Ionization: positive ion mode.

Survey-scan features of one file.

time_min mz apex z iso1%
8.49 141.954 5.2e1 - -
8.49 157.999 1.7e1 - -
8.50 115.961 2.4e1 - -
8.52 141.958 5.4e1 1 19
8.52 130.964 7.2e1 - -
8.55 139.985 2.2e1 - -
8.56 169.976 2.3e1 - -
8.57 128.949 7.2e1 - -
8.58 139.982 2.5e1 - -
8.60 112.961 1.8e1 - -
8.61 387.176 1.8e1 - -
8.61 184.982 1.8e1 - -
8.63 265.099 4.5e1 - -
8.63 169.968 2.2e1 - -
8.65 111.978 2.8e1 - -
8.66 241.878 2.1e1 - -
8.68 115.962 2.4e1 - -
8.69 536.317 2.1e1 - -
8.73 186.952 6.4e1 - -
8.73 139.987 2.3e1 - -
8.75 141.956 6.0e1 - -
8.76 100.506 2.8e1 - -
8.77 111.981 2.9e1 - -
8.78 169.972 2.2e1 - -
8.79 114.967 1.9e1 - -
8.79 145.929 1.8e1 - -
8.84 143.955 2.2e1 - -
8.84 115.958 2.1e1 - -
8.85 154.985 2.4e1 - -
8.88 182.978 1.8e1 - -
8.89 110.015 3.4e1 - -
8.91 241.883 2.0e1 - -
8.96 130.964 7.2e1 - -
8.96 112.955 2.4e1 - -
8.96 186.955 5.3e1 - -
8.96 111.980 3.1e1 - -
8.96 100.506 2.3e1 - -
8.97 169.974 2.1e1 - -
8.97 333.208 1.8e1 - -
8.99 186.951 5.3e1 - -
8.99 143.955 2.4e1 - -
9.05 411.167 2.4e1 - -
9.06 797.319 3.2e1 - -
9.07 366.030 3.4e1 - -
9.07 827.239 2.3e1 - -
9.08 281.098 5.3e1 - -
9.08 826.243 2.4e1 - -
9.09 796.320 8.8e1 - -
9.09 486.081 8.0e1 1 47
9.09 425.129 5.3e1 - -
9.09 147.063 2.4e1 - -
9.09 115.963 2.2e1 - -
9.09 106.071 1.9e1 - -
9.09 145.934 1.8e1 - -
9.10 474.240 2.3e1 - -
9.10 139.982 2.1e1 - -
9.11 467.215 4.3e1 - -
9.12 130.961 4.9e1 - -
9.12 281.095 6.0e1 - -
9.12 169.974 1.9e1 - -
9.13 184.975 2.1e1 - -
9.15 440.084 2.1e1 - -
9.16 489.227 1.7e1 - -
9.17 141.958 5.4e1 - -
9.17 268.114 1.8e1 - -
9.20 433.232 5.5e1 - -
9.22 425.125 3.1e1 - -
9.23 419.211 6.8e1 - -
9.23 186.957 4.7e1 - -
9.24 130.964 5.7e1 - -
9.30 112.957 2.0e1 - -
9.31 139.986 2.2e1 - -
9.32 141.955 6.5e1 - -
9.34 171.988 1.9e1 - -
9.36 128.945 6.4e1 - -
9.41 186.952 5.8e1 - -
9.41 115.960 2.0e1 - -
9.47 169.977 2.4e1 - -
9.50 117.957 1.8e1 - -
9.51 241.880 2.6e1 - -
9.54 115.966 2.8e1 - -
9.56 141.959 5.9e1 - -
9.56 111.980 2.7e1 - -
9.59 139.987 2.1e1 - -
9.60 143.959 2.1e1 - -
9.62 186.954 5.5e1 - -
9.62 293.202 2.4e1 - -
9.64 113.962 6.8e1 - -
9.70 275.194 2.0e1 - -
9.72 141.958 5.8e1 - -
9.73 115.962 3.0e1 - -
9.73 111.517 2.3e1 - -
9.78 111.981 3.3e1 - -
9.78 183.069 3.2e1 - -
9.80 139.984 3.5e1 - -
9.81 143.959 2.2e1 - -
9.81 112.957 2.0e1 - -
9.83 156.973 1.8e1 - -
9.86 186.951 4.9e1 - -
9.87 115.963 2.5e1 - -
